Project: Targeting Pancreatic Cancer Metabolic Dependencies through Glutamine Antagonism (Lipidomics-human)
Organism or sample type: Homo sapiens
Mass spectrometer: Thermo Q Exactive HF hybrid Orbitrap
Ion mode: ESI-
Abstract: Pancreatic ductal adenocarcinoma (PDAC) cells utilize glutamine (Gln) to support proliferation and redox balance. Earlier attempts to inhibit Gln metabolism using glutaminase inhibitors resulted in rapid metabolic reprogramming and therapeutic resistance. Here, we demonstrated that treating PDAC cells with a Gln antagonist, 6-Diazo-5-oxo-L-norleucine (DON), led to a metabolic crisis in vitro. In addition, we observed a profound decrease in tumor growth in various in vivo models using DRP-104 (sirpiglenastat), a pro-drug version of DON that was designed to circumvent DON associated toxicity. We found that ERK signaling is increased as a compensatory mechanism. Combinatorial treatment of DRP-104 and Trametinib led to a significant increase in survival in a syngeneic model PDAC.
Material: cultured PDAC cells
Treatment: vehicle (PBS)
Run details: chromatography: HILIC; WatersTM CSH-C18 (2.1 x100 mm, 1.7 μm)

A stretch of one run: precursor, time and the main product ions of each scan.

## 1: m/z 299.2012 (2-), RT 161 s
299.201 (100), 297.263 (7), 121.467 (6), 185.006 (6), 121.508 (5), 77.764 (5), 211.303 (4), 77.742 (4), 121.444 (3), 77.731 (3), 121.490 (3), 121.537 (3), 77.778 (2), 77.773 (2)

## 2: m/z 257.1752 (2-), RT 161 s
83.049 (100), 81.033 (24), 121.466 (22), 121.508 (18), 77.764 (18), 77.731 (14), 77.743 (14), 121.489 (13), 77.774 (12), 121.442 (12), 257.175 (10), 121.537 (10), 212.095 (9), 121.518 (8)

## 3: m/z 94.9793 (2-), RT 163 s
76.969 (100), 94.979 (36), 77.744 (5), 77.764 (4), 77.775 (4), 77.730 (2), 77.770 (2), 77.735 (2), 77.721 (2), 77.788 (1), 77.799 (1)

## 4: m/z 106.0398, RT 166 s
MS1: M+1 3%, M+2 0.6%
106.040 (100), 65.013 (16), 64.018 (14), 98.993 (2)

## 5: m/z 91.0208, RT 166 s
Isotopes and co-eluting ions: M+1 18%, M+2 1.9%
74.990 (100), 59.966 (15), 91.021 (9), 75.961 (6), 50.003 (3)

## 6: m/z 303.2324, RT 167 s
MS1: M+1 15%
303.233 (100), 211.247 (9), 263.884 (3), 300.700 (2), 82.078 (2), 248.932 (2), 157.893 (2)

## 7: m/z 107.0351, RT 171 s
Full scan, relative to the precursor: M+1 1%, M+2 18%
65.013 (100), 107.035 (89), 66.009 (10), 64.006 (3), 75.971 (2), 82.966 (2)

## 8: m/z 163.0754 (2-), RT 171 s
148.052 (100), 163.076 (6), 77.766 (3), 121.463 (3), 77.744 (3), 121.051 (3), 121.517 (3), 121.028 (3), 121.445 (2), 121.506 (2), 77.770 (2), 147.044 (2), 148.018 (2), 121.493 (2)

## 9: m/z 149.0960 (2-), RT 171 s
149.096 (100), 121.511 (11), 121.467 (11), 77.763 (9), 77.740 (8), 77.776 (7), 77.730 (6), 121.448 (5), 121.487 (4), 121.536 (4), 77.768 (4), 133.064 (3), 77.720 (3), 121.496 (3)

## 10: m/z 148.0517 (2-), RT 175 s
148.052 (100), 121.028 (23), 121.469 (23), 77.765 (20), 121.509 (16), 77.745 (15), 121.491 (14), 77.733 (13), 77.774 (13), 121.446 (12), 121.526 (11), 121.537 (11), 77.721 (9), 77.760 (7)

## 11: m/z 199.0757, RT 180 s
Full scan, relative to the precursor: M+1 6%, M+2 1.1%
93.033 (100), 199.076 (95), 123.044 (2), 113.060 (1)

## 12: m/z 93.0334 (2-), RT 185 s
93.033 (100), 77.741 (7), 77.729 (5), 77.776 (4), 77.762 (4), 65.038 (4), 77.767 (3), 74.990 (3), 76.987 (2), 94.997 (2), 77.717 (2), 77.752 (1), 102.346 (1), 52.090 (1)

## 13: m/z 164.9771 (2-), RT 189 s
78.958 (100), 164.977 (41), 121.468 (6), 62.963 (5), 121.512 (5), 77.743 (5), 149.008 (5), 77.765 (5), 130.989 (4), 77.775 (3), 121.492 (3), 77.730 (3), 121.443 (2), 121.531 (2)

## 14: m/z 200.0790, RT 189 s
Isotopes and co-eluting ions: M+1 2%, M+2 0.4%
200.079 (100), 93.033 (25), 94.037 (21), 82.992 (1), 82.100 (1)

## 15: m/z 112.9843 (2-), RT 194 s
68.995 (100), 112.984 (3), 121.467 (2), 121.510 (2), 77.765 (2), 121.491 (1), 121.445 (1)

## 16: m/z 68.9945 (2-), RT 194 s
68.995 (100), 77.770 (2), 77.764 (2), 77.741 (1), 77.780 (1), 77.747 (1), 77.734 (1), 77.721 (1), 77.760 (1), 77.754 (1), 74.092 (1)

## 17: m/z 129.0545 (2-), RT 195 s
121.467 (100), 121.511 (89), 77.743 (73), 77.766 (70), 77.776 (63), 77.730 (51), 121.532 (49), 121.493 (45), 121.442 (42), 77.761 (29), 121.483 (28), 121.451 (26), 77.756 (21), 77.787 (20)

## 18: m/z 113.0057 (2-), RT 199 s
68.995 (100), 77.762 (2), 121.506 (2), 121.462 (1), 77.740 (1), 121.487 (1), 121.537 (1)

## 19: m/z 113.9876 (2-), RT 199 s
68.995 (100), 69.998 (99), 121.517 (39), 121.473 (39), 121.497 (31), 121.535 (30), 77.746 (27), 121.449 (26), 77.769 (25), 77.778 (24), 77.763 (24), 77.741 (22), 121.487 (21), 77.734 (16)

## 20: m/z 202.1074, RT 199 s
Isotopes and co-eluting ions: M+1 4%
202.107 (100), 149.002 (34), 95.975 (34), 158.117 (25), 130.086 (20), 107.975 (14), 79.956 (14), 114.091 (9), 81.935 (7), 65.063 (7)

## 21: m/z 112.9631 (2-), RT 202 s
68.995 (100), 121.515 (3), 77.767 (2), 121.493 (2), 77.742 (2), 121.466 (2), 77.778 (1), 121.535 (1)

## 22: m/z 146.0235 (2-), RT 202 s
146.024 (100), 121.470 (11), 121.515 (9), 77.763 (8), 77.740 (7), 77.773 (6), 121.446 (6), 121.534 (5), 77.733 (5), 121.504 (4), 77.720 (4), 77.728 (4), 121.460 (3), 77.778 (3)

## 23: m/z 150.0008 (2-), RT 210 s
150.001 (100), 121.516 (3), 77.766 (3), 121.467 (3), 121.488 (2), 121.445 (2), 77.746 (2), 77.741 (2), 77.730 (2), 77.780 (1), 121.533 (1), 121.499 (1), 121.542 (1), 121.424 (1)

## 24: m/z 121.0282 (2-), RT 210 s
121.028 (100), 77.767 (5), 108.020 (4), 92.025 (3), 77.731 (3), 91.018 (3), 77.742 (2), 77.772 (2), 77.780 (2), 93.034 (2), 77.721 (2), 77.747 (2), 95.013 (2), 77.737 (1)

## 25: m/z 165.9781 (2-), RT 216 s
165.978 (100), 134.006 (21), 79.956 (16), 57.974 (12), 121.516 (2), 77.744 (2), 121.475 (2), 77.766 (2), 77.778 (2), 121.494 (2), 77.735 (1), 121.526 (1), 102.034 (1), 121.503 (1)

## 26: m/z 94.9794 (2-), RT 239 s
76.969 (100), 94.979 (34), 77.730 (3), 77.774 (2), 77.772 (2), 77.740 (2), 77.745 (2), 77.768 (2), 77.763 (1), 77.780 (1), 77.760 (1), 77.721 (1), 59.966 (1)

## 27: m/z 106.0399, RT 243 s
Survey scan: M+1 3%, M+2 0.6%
106.040 (100), 64.018 (21), 65.013 (17), 59.956 (3), 73.964 (3)

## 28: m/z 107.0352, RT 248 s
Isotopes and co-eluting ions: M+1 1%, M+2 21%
65.013 (100), 107.035 (85), 66.009 (11), 64.006 (3), 88.983 (2)

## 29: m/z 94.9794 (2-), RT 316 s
76.969 (100), 94.979 (35), 77.770 (4), 77.747 (3), 77.733 (2), 77.780 (2), 77.776 (1), 77.785 (1)

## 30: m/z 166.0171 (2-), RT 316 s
166.017 (100), 79.956 (57), 80.964 (3), 121.519 (3), 77.747 (2), 77.772 (2), 121.496 (2), 121.470 (2), 77.734 (2), 121.481 (1), 121.455 (1), 121.539 (1), 77.767 (1), 77.782 (1)

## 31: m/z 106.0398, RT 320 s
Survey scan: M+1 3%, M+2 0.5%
106.040 (100), 65.013 (16), 64.018 (13), 97.126 (3), 64.021 (2)

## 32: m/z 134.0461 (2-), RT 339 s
134.046 (100), 107.035 (38), 92.024 (9), 121.520 (7), 121.473 (7), 121.498 (6), 77.783 (4), 77.750 (4), 77.773 (4), 77.737 (4), 77.767 (3), 77.744 (3), 121.539 (2), 121.450 (2)

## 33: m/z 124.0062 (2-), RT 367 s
79.956 (100), 124.006 (49), 121.520 (9), 77.771 (8), 121.483 (8), 121.504 (7), 77.746 (6), 80.964 (5), 121.472 (4), 77.752 (4), 77.780 (4), 77.736 (4), 121.460 (4), 121.537 (4)

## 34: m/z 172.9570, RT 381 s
154.946 (100), 172.957 (9), 76.969 (6), 101.132 (1)

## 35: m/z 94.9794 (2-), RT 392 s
76.969 (100), 94.979 (36), 77.750 (3), 77.774 (2), 77.784 (2), 77.737 (1)

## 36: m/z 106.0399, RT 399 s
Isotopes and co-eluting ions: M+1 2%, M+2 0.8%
106.040 (100), 65.013 (20), 64.018 (17), 56.011 (6)

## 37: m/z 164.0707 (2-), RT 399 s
147.044 (100), 164.071 (68), 72.008 (22), 121.520 (18), 121.479 (18), 77.748 (15), 77.769 (13), 121.502 (10), 121.456 (9), 77.737 (9), 120.044 (8), 77.784 (7), 77.778 (7), 121.537 (6)

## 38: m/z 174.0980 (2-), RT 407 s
156.074 (100), 174.098 (79), 75.012 (30), 121.523 (12), 121.480 (10), 77.774 (9), 155.946 (9), 121.500 (8), 77.786 (6), 77.738 (5), 121.546 (5), 77.752 (5), 121.454 (4), 77.747 (4)

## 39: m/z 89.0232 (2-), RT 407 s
89.023 (100), 77.772 (29), 77.748 (20), 77.741 (16), 77.787 (15), 77.778 (14), 77.754 (13), 77.728 (12), 77.762 (11), 77.768 (10), 86.965 (8), 93.478 (8), 71.637 (7), 56.249 (7)

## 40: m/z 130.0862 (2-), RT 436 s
130.086 (100), 121.480 (23), 77.749 (21), 121.501 (13), 77.774 (12), 77.782 (12), 121.544 (12), 77.738 (11), 121.528 (11), 121.517 (10), 121.511 (10), 77.766 (7), 77.754 (7), 121.459 (7)

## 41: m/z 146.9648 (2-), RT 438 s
61.987 (100), 121.523 (14), 77.772 (14), 77.751 (12), 121.475 (10), 121.497 (9), 121.508 (8), 121.485 (7), 77.786 (6), 77.740 (5), 121.454 (5), 77.746 (5), 77.763 (5), 121.467 (4)

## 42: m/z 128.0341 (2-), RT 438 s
128.034 (100), 121.522 (59), 77.751 (39), 121.474 (35), 77.769 (31), 77.782 (30), 121.546 (27), 121.505 (26), 121.454 (23), 121.495 (20), 77.740 (18), 77.774 (18), 121.485 (16), 77.745 (15)

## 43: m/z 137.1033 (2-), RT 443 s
137.103 (100), 121.523 (30), 77.772 (25), 121.502 (19), 121.483 (19), 77.783 (16), 77.752 (15), 121.545 (15), 121.455 (12), 77.738 (12), 121.466 (10), 77.729 (7), 121.532 (7), 121.509 (7)

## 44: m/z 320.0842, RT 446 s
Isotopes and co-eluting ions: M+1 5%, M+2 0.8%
61.987 (100), 211.030 (33), 301.855 (18), 211.006 (17), 166.995 (10)

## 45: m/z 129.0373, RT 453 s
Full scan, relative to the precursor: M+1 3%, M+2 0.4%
129.038 (100), 121.520 (43), 121.480 (40), 77.749 (39), 77.737 (28), 77.782 (26), 121.503 (26), 77.774 (24), 77.768 (21), 121.458 (20), 121.547 (17), 77.760 (12), 77.726 (12), 121.434 (9)

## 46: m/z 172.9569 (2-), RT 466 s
154.946 (100), 172.957 (12), 76.969 (7), 121.523 (6), 77.772 (4), 77.781 (3), 121.458 (3), 121.481 (3), 77.738 (3), 77.750 (3), 77.745 (2), 121.542 (2), 77.733 (2), 77.726 (2)

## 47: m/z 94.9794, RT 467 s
76.969 (100), 94.979 (35)

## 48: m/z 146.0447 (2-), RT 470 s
74.024 (100), 121.479 (50), 98.023 (42), 84.044 (40), 77.773 (39), 77.748 (38), 121.528 (33), 121.501 (33), 121.458 (29), 77.738 (25), 77.781 (24), 121.543 (23), 116.034 (18), 121.517 (16)

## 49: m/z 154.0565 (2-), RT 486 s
121.480 (100), 77.771 (81), 154.057 (75), 121.501 (63), 77.751 (62), 121.529 (60), 121.517 (57), 77.785 (55), 121.457 (51), 77.740 (50), 121.545 (50), 77.779 (39), 105.049 (37), 77.729 (28)

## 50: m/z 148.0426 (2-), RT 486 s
77.771 (100), 121.474 (90), 77.750 (83), 121.526 (77), 121.514 (65), 77.739 (62), 121.498 (61), 121.544 (59), 77.779 (49), 121.463 (44), 77.727 (38), 77.785 (35), 77.744 (33), 121.453 (32)

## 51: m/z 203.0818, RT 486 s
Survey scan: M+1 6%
203.082 (100), 116.049 (77), 159.092 (20), 142.065 (18), 72.008 (16), 74.023 (14), 186.056 (5), 96.956 (5), 54.014 (4), 89.923 (4)

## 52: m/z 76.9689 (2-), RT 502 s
76.969 (100), 94.979 (25), 59.966 (4), 59.602 (1), 75.212 (1)

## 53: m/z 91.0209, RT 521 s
74.990 (100), 77.772 (11), 77.751 (10), 91.021 (9), 59.966 (9), 75.961 (7), 77.740 (6), 77.786 (6), 77.763 (4), 77.728 (3), 77.781 (3), 66.361 (2), 77.800 (2), 60.384 (2)

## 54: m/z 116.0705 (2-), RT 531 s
116.070 (100), 121.473 (20), 121.516 (19), 121.498 (19), 77.783 (18), 77.751 (17), 77.773 (16), 77.738 (15), 77.777 (14), 121.547 (14), 121.528 (13), 121.536 (13), 121.460 (12), 77.767 (11)

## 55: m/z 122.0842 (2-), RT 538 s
122.084 (100), 77.771 (36), 77.749 (31), 77.738 (17), 77.784 (10), 77.759 (10), 77.779 (10), 77.728 (9), 77.753 (8), 64.492 (6), 93.478 (6), 77.792 (6), 59.766 (6), 99.831 (6)

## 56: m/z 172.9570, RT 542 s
154.946 (100), 172.957 (10), 76.969 (7), 154.915 (2), 94.979 (1)

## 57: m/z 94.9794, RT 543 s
76.969 (100), 94.979 (36), 77.775 (2), 77.754 (1), 77.742 (1)

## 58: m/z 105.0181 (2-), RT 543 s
105.018 (100), 72.992 (52), 77.775 (41), 75.008 (40), 77.751 (38), 121.488 (35), 121.523 (32), 77.741 (32), 121.549 (29), 121.534 (25), 77.788 (24), 121.508 (23), 77.780 (22), 77.756 (18)

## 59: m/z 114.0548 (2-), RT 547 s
114.055 (100), 121.526 (12), 77.750 (10), 121.475 (9), 77.784 (7), 77.775 (7), 121.498 (7), 77.738 (7), 121.453 (5), 121.486 (4), 121.509 (4), 77.770 (4), 121.544 (4), 77.726 (4)

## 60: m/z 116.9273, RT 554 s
116.927 (100), 99.925 (58), 62.066 (1)

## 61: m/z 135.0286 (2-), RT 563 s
75.008 (100), 135.028 (34), 121.528 (33), 121.481 (28), 77.752 (25), 77.777 (20), 121.502 (17), 121.460 (16), 77.742 (14), 77.784 (12), 77.771 (12), 72.992 (12), 121.519 (9), 121.439 (8)

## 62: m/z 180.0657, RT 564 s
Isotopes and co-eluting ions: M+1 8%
180.066 (100), 163.039 (64), 119.049 (30), 72.008 (16), 93.033 (15), 106.041 (2), 107.049 (2), 136.075 (1), 162.056 (1), 134.060 (1), 74.023 (1), 65.998 (1)

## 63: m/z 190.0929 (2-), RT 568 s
190.093 (100), 172.069 (62), 127.076 (31), 75.012 (14), 99.053 (13), 77.773 (9), 121.478 (8), 77.752 (7), 121.520 (7), 121.460 (5), 77.785 (5), 121.508 (4), 121.544 (4), 77.727 (3)

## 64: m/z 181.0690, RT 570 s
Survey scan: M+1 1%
181.069 (100), 164.042 (70), 120.053 (25), 94.037 (10), 72.008 (10), 93.033 (7), 119.049 (6), 86.970 (5), 120.098 (5), 62.073 (4)

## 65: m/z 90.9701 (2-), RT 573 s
74.990 (100), 93.000 (69), 90.970 (19), 59.966 (13), 77.750 (10), 77.771 (8), 75.961 (8), 77.786 (5), 77.738 (5), 77.777 (4), 77.762 (4), 77.726 (3), 77.796 (3), 93.473 (3)

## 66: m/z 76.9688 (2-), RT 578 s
76.969 (100), 94.979 (25), 59.966 (3), 61.665 (1), 87.443 (1), 61.562 (1), 55.012 (1)

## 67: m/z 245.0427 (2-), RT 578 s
245.043 (100), 78.958 (79), 152.995 (60), 121.527 (26), 171.005 (22), 121.484 (19), 77.750 (16), 77.777 (13), 212.399 (12), 121.548 (12), 121.502 (12), 77.741 (11), 121.457 (9), 77.771 (8)

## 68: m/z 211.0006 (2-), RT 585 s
211.001 (100), 78.958 (35), 121.482 (8), 77.751 (7), 96.968 (7), 121.520 (6), 77.771 (5), 62.963 (4), 120.968 (4), 121.499 (4), 77.782 (3), 77.737 (3), 121.543 (3), 121.531 (3)

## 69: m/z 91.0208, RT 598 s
74.990 (100), 59.966 (11), 91.021 (8), 77.754 (8), 77.777 (7), 75.961 (7), 77.784 (5), 77.743 (4), 77.739 (4), 77.771 (4), 77.749 (4), 77.728 (3), 77.763 (3), 79.678 (2)

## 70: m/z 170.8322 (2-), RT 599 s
170.832 (100), 121.483 (2), 77.773 (2), 121.505 (1), 121.520 (1), 77.737 (1), 77.787 (1), 77.748 (1), 121.547 (1), 121.532 (1), 121.462 (1)

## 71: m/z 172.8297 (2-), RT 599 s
172.830 (100), 154.946 (21), 121.528 (2), 77.775 (2), 121.500 (1), 121.478 (1), 76.969 (1), 77.749 (1), 77.784 (1), 121.511 (1), 77.755 (1), 121.456 (1), 121.546 (1), 121.488 (1)

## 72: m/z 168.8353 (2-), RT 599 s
168.835 (100), 121.483 (3), 121.523 (2), 77.751 (2), 77.772 (2), 121.506 (2), 77.786 (1), 121.459 (1), 77.739 (1), 77.778 (1), 121.551 (1), 121.534 (1), 77.756 (1), 77.728 (1)

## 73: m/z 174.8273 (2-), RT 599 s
174.827 (100), 121.524 (4), 121.482 (4), 77.750 (3), 77.772 (3), 156.943 (3), 121.505 (2), 121.456 (2), 77.778 (2), 77.787 (2), 121.534 (1), 77.755 (1), 77.738 (1), 121.544 (1)

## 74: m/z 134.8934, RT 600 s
134.893 (100), 99.925 (14), 75.007 (1), 101.101 (1), 88.916 (1)

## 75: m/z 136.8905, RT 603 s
136.890 (100), 99.925 (12), 54.950 (1)

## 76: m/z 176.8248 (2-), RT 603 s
176.825 (100), 121.483 (10), 121.525 (9), 121.507 (8), 77.751 (7), 77.773 (6), 77.779 (6), 77.788 (5), 121.538 (5), 77.757 (5), 121.459 (4), 77.739 (4), 77.769 (4), 121.554 (3)

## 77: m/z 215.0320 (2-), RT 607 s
121.523 (100), 77.750 (84), 77.772 (81), 121.483 (62), 77.738 (50), 121.506 (42), 121.496 (35), 121.459 (34), 77.785 (32), 77.726 (30), 121.472 (29), 121.542 (26), 77.780 (25), 77.762 (23)

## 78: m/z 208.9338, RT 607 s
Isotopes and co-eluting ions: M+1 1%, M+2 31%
121.483 (100), 77.750 (96), 121.520 (85), 77.775 (72), 121.499 (60), 121.456 (55), 77.786 (45), 121.511 (40), 77.737 (40), 77.781 (39), 121.531 (38), 77.728 (36), 77.770 (35), 77.765 (31)

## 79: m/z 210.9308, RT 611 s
121.482 (100), 121.526 (89), 77.774 (80), 77.752 (71), 121.508 (63), 121.459 (52), 77.784 (45), 77.739 (38), 121.547 (34), 77.764 (29), 77.756 (22), 77.731 (19), 77.744 (19), 93.476 (18)

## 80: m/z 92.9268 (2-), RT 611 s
92.927 (100), 77.773 (56), 77.750 (52), 77.737 (28), 77.782 (26), 77.742 (19), 77.730 (17), 77.725 (15), 76.987 (14), 94.997 (13), 77.798 (13), 77.818 (12), 77.717 (12), 74.990 (12)

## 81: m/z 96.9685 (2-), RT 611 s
78.966 (100), 77.773 (73), 77.750 (68), 78.958 (58), 77.738 (46), 77.782 (32), 77.787 (25), 77.763 (21), 78.973 (19), 77.726 (19), 77.730 (16), 93.481 (15), 105.751 (14), 72.233 (14)

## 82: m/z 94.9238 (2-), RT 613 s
76.969 (100), 94.924 (3), 77.774 (2), 77.749 (2), 77.785 (2), 77.741 (1)

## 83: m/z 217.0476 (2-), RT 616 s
121.481 (100), 77.751 (85), 121.529 (75), 121.501 (66), 77.785 (65), 77.771 (58), 211.217 (52), 77.740 (50), 121.458 (50), 121.545 (43), 181.070 (35), 121.518 (31), 77.777 (29), 211.241 (28)

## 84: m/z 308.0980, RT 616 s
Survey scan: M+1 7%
87.008 (100), 170.045 (23), 211.212 (22), 308.100 (11), 211.234 (10), 98.060 (9), 124.159 (7), 198.225 (6)

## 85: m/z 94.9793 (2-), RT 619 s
76.969 (100), 94.979 (37), 77.752 (3), 77.772 (2), 77.741 (2), 77.787 (1), 77.778 (1)

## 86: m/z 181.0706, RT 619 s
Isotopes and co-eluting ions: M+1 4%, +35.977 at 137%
181.071 (100), 71.013 (52), 101.023 (45), 59.013 (35), 89.023 (17), 73.028 (13), 85.028 (10), 83.012 (7), 110.096 (7), 104.898 (6), 96.989 (6)

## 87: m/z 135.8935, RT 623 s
135.894 (100), 100.925 (13), 77.775 (12), 121.478 (12), 121.530 (11), 121.507 (9), 77.740 (8), 77.749 (8), 77.755 (7), 121.461 (7), 77.786 (6), 121.489 (5), 121.497 (5), 77.735 (4)

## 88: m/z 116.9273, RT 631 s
116.927 (100), 99.925 (60), 77.754 (5), 77.787 (4), 77.777 (4), 77.742 (4), 77.772 (2), 77.728 (2), 77.767 (2), 77.761 (2), 93.474 (2), 51.470 (1), 66.930 (1), 55.116 (1)

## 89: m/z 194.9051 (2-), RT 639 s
194.905 (100), 176.894 (40), 177.902 (33), 116.927 (14), 121.530 (12), 75.007 (9), 77.755 (8), 121.508 (8), 176.929 (8), 121.481 (8), 77.779 (7), 77.741 (6), 159.892 (6), 76.969 (6)

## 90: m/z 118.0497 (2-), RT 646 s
74.024 (100), 72.008 (49), 118.050 (15), 121.528 (8), 121.481 (7), 77.754 (6), 77.777 (6), 121.552 (4), 121.461 (4), 77.744 (3), 100.925 (3), 77.785 (3), 121.502 (3), 121.542 (3)

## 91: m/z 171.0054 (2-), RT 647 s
78.958 (100), 171.007 (13), 121.528 (8), 77.753 (6), 77.773 (6), 121.488 (6), 96.968 (5), 121.511 (4), 77.742 (4), 77.787 (4), 77.782 (4), 121.478 (3), 121.500 (3), 77.764 (3)
